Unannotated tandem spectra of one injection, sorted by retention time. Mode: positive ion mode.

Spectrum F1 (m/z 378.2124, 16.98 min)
mz                    Relative intensity
361.275               838
360.222               999
343.217               242
342.273               75
327.224               99
321.212               85
318.225               273
290.188               77
249.178               73
248.186               529
231.128               137
191.206               73
167.178               95
157.011               239
151.107               73
142.158               189
141.184               145
139.172               105
131.117               73
125.140               122
123.154               181
113.138               322
111.051               280
109.138               84
99.040                586
95.114                160
93.128                83
85.111                130

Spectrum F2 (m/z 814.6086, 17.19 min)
mz                    Relative intensity
814.597               92
755.462               148
715.824               30
655.027               33
631.471               745
609.491               126
570.642               28
547.182               25
524.985               28
498.589               26
303.288               32
184.073               999
171.080               28
146.982               252
119.987               26
91.938                29

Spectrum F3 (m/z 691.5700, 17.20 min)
mz                    Relative intensity
186.078               113
185.077               264
184.074               999
125.000               38

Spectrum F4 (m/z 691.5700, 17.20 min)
mz                    Relative intensity
673.574               131
672.607               37
593.628               23
592.586               14
186.009               114
185.035               296
184.055               999

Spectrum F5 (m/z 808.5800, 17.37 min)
mz                    Relative intensity
186.030               24
185.023               166
184.027               999

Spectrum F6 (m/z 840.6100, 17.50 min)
mz                    Relative intensity
823.712               29
822.710               45
805.505               17
803.655               307
802.609               999
791.809               36
788.899               27
782.677               830
781.545               987
780.587               166
743.672               40
710.499               16
658.532               16
657.578               144
655.616               357
654.754               38
653.675               42
652.725               15
635.285               17
627.674               21
603.606               130
579.448               57
554.310               26
524.476               53
478.417               17
477.576               20
247.127               23
184.073               180

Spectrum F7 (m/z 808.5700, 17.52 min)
mz                    Relative intensity
521.426               14
520.452               10
186.024               24
185.029               167
184.034               999

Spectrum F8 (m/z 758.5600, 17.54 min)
mz                    Relative intensity
699.613               15
698.515               13
503.231               14
186.069               77
185.055               255
184.034               999

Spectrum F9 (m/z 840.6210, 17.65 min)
mz                    Relative intensity
823.756               16
822.855               24
821.998               16
807.834               16
805.816               32
804.806               34
797.730               14
796.998               19
794.589               13
782.696               999
781.617               795
780.613               74
756.703               17
729.597               10
657.599               152
656.757               11
655.695               245
654.742               39
653.710               26
627.733               13
584.409               16
502.432               40
501.548               10
500.354               13
478.344               15
184.111               17

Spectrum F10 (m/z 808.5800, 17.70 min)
mz                    Relative intensity
808.591               19
749.526               48
748.496               181
747.538               44
624.591               23
623.551               11
523.451               16
186.055               21
185.045               165
184.048               999

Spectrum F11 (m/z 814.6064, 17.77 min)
mz                    Relative intensity
704.379               49
673.516               89
629.543               361
628.530               66
599.498               50
577.282               47
525.314               77
524.312               129
517.297               47
504.342               102
503.335               82
502.330               368
353.943               38
343.310               71
342.307               141
341.303               165
336.128               42
319.194               41
203.181               71
192.875               42
191.979               45
184.073               999
181.023               37
163.014               44
146.985               41
123.117               58
111.142               44
105.069               50

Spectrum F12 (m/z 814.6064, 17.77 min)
mz                    Relative intensity
797.778               19
797.080               17
796.174               18
779.655               14
761.472               11
757.604               14
756.625               886
755.665               65
754.487               38
674.556               38
673.714               277
673.093               144
663.190               14
662.407               14
630.252               13
629.617               999
628.608               153
627.599               115
599.576               13
524.387               22
505.489               10
504.448               23
503.447               15
502.328               76
184.072               21

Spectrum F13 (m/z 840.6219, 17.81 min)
mz                    Relative intensity
832.537               22
822.713               30
805.563               32
797.110               12
782.677               999
781.536               377
780.586               68
767.702               11
765.397               12
730.561               14
686.391               12
682.337               15
658.505               16
657.514               97
655.578               126
654.743               38
629.690               34
584.478               17
559.382               15
548.842               18
541.281               19
540.315               15
502.495               36
489.179               13
477.250               17
351.338               12
322.138               16
183.966               21

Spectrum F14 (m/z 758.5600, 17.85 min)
mz                    Relative intensity
186.044               74
185.048               265
184.068               999

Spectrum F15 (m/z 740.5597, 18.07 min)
mz                    Relative intensity
723.500               85
722.547               32
681.462               66
599.536               571
598.738               48
597.535               29
184.044               999

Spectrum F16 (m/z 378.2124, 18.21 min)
mz                    Relative intensity
361.163               741
360.319               999
359.415               99
343.248               229
342.274               121
334.270               89
320.284               114
319.159               97
318.266               290
248.172               359
247.126               87
231.117               187
159.094               95
157.166               270
151.032               107
142.102               124
141.135               205
139.091               93
131.136               141
123.055               281
115.055               312
113.099               452
111.079               209
109.143               165
101.042               157
99.057                410
97.136                362
95.097                149

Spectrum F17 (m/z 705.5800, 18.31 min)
mz                    Relative intensity
186.078               102
185.077               263
184.073               999
125.000               19

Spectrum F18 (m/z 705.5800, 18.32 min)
mz                    Relative intensity
687.650               125
686.629               43
186.029               94
185.072               267
184.079               999

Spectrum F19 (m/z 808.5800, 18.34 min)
mz                    Relative intensity
551.427               11
186.072               27
185.040               177
184.073               999

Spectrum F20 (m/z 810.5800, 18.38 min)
mz                    Relative intensity
187.081               38
186.078               236
185.077               303
184.074               999
125.000               42
98.984                10

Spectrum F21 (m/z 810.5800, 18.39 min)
mz                    Relative intensity
187.059               38
186.044               253
185.047               347
184.053               999

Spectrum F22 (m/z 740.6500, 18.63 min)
mz                    Relative intensity
723.619               21
722.745               159
721.729               26
711.693               12
710.918               62
681.686               16
599.575               66
186.078               87
185.052               267
184.082               999

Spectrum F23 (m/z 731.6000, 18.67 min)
mz                    Relative intensity
713.716               126
607.611               10
186.068               93
185.067               270
184.086               999

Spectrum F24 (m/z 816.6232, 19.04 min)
mz                    Relative intensity
798.602               17
787.831               40
758.656               999
688.457               10
676.612               10
675.685               185
632.942               15
631.624               139
630.880               13
473.021               12
184.181               40

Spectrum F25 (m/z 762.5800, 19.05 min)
mz                    Relative intensity
188.083               11
187.081               106
186.078               465
185.077               410
184.074               999
127.004               15
125.000               50
104.107               11

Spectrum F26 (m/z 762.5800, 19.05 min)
mz                    Relative intensity
505.502               17
188.086               18
187.061               115
186.051               519
185.064               497
184.067               999

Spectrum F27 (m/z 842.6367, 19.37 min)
mz                    Relative intensity
783.497               145
664.981               19
659.502               999
637.521               201
542.007               20
513.239               45
275.184               16
268.228               18
208.178               20
201.001               22
193.929               19
184.073               285
146.982               346
140.944               19
97.994                17

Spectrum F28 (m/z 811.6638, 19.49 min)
mz                    Relative intensity
525.387               11
186.029               97
185.032               220
184.070               999

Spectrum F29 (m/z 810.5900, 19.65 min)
mz                    Relative intensity
751.586               15
750.554               42
525.462               14
524.479               12
186.054               22
185.051               134
184.061               999

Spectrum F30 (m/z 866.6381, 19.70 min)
mz                    Relative intensity
849.625               45
847.791               56
841.028               18
840.391               24
837.217               26
831.668               45
808.642               953
807.493               280
806.565               999
784.828               20
683.727               31
681.668               210
627.451               23
610.356               189
601.607               78
582.440               19
560.419               44
544.373               18
529.184               31
528.344               611
506.365               22
502.474               79
500.284               20
492.466               19
478.356               240
465.385               22
463.399               24
266.119               44

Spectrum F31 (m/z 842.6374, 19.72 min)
mz                    Relative intensity
833.641               11
791.592               17
784.660               999
783.590               904
782.508               136
659.625               48
657.650               26
550.408               33
184.055               168

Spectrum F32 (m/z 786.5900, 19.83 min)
mz                    Relative intensity
743.521               127
367.279               17
186.061               38
185.061               193
184.093               999

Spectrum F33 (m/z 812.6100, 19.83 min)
mz                    Relative intensity
753.482               16
752.563               15
523.407               14
522.369               11
186.049               33
185.026               186
184.034               999

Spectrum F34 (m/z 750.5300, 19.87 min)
mz                    Relative intensity
732.603               378
731.677               66
707.520               16
625.642               15
609.597               64
388.271               22
387.297               239
386.306               348
385.320               185
366.911               15
366.257               485
365.312               999
364.338               783

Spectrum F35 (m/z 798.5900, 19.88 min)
mz                    Relative intensity
786.582               15
769.298               12
755.577               55
754.517               94
739.667               30
738.667               31
674.607               17
656.822               16
511.473               14
186.070               38
185.056               172
184.036               999

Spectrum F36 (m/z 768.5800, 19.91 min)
mz                    Relative intensity
709.604               116
708.629               22
643.716               11
627.626               123
626.818               25
625.639               14
605.762               12
588.620               14
587.679               39
585.578               20
528.455               24
527.404               60
526.485               30
482.435               10
481.458               13
480.418               11
264.332               14
186.115               48
185.059               180
184.088               999

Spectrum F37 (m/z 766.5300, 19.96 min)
mz                    Relative intensity
707.494               15
706.486               17
625.519               447
526.329               13
395.317               11
359.258               12
341.305               200
328.264               18
267.268               11
201.164               16
184.073               999
159.117               10
145.101               11
131.086               14
125.000               16
119.085               11
117.070               11
109.101               11
95.085                13

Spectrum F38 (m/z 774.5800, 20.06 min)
mz                    Relative intensity
756.628               159
745.437               19
650.660               12
633.691               32
511.500               11
391.202               13
390.300               999
385.329               322
186.088               53
185.081               162
184.087               564

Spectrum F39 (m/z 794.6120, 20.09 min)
mz                    Relative intensity
736.533               15
735.540               999
611.567               136
184.093               826

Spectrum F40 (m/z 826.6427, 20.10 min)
mz                    Relative intensity
818.222               89
809.593               91
808.815               183
798.296               47
796.877               63
790.738               99
778.139               63
774.727               45
768.619               835
767.714               999
766.801               179
765.843               87
764.785               58
707.680               75
703.462               48
692.078               59
679.366               115
643.679               132
641.878               46
569.692               73
532.373               50
464.423               114
462.521               61
421.370               66
266.314               54
251.109               47
186.222               45
184.085               204

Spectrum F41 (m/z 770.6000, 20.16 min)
mz                    Relative intensity
186.039               51
185.044               217
184.079               999

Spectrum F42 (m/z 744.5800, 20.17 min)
mz                    Relative intensity
603.649               36
504.445               20
503.374               34
502.373               15
481.484               13
186.067               35
185.032               135
184.076               999

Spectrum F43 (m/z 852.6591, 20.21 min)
mz                    Relative intensity
846.745               75
844.493               72
835.718               69
834.476               314
823.160               123
817.684               92
816.837               133
795.806               61
794.754               999
793.637               867
792.550               437
777.735               78
767.739               131
751.645               68
735.794               303
734.859               55
711.790               180
669.650               182
624.687               62
610.504               71
579.585               58
551.656               61
536.235               77
490.464               168
478.421               197
464.478               73
283.274               104
184.136               128

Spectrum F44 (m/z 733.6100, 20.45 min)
mz                    Relative intensity
186.078               104
185.077               260
184.073               999
125.000               16

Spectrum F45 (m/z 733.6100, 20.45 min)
mz                    Relative intensity
715.676               210
715.065               10
609.625               14
186.071               81
185.076               290
184.081               999

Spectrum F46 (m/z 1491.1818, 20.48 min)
mz                    Relative intensity
943.693               999
914.696               16
884.605               11
863.731               17
774.657               84
760.640               678
745.656               35
731.621               477
713.741               13

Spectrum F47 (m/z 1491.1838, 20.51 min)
mz                    Relative intensity
945.712               671
944.741               999
943.760               451
915.810               13
885.770               13
884.711               12
865.776               11
864.889               22
818.778               10
776.631               45
775.715               86
774.612               47
762.703               332
761.668               636
760.655               376
747.654               10
746.663               42
745.755               23
733.717               246
732.658               440
731.683               282
731.079               25
715.716               10

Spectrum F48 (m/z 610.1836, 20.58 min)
mz                    Relative intensity
489.056               15
418.996               55
415.037               102
400.985               172
373.080               15
355.070               999
344.978               44
341.018               13
339.038               13
326.966               36
299.062               161
285.010               266
281.051               213
268.977               15
266.999               134
239.095               111
225.043               32
221.085               345
167.056               21
149.045               167
147.066               44

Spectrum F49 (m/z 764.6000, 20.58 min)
mz                    Relative intensity
187.081               93
186.078               454
185.077               466
184.073               999
125.000               36

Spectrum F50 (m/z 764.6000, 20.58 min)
mz                    Relative intensity
743.106               15
735.610               32
721.475               39
636.956               78
623.701               33
577.633               18
507.428               17
504.410               24
478.434               14
188.102               24
187.046               101
186.057               518
185.063               492
184.080               999

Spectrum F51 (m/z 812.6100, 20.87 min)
mz                    Relative intensity
525.512               16
186.088               36
185.046               162
184.058               999

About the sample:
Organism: Homo sapiens
Instrument: LTQ Velos ETD
Clinical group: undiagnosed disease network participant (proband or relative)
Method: LC-MS/MS lipidomics positive mode
Material: blood plasma
Project: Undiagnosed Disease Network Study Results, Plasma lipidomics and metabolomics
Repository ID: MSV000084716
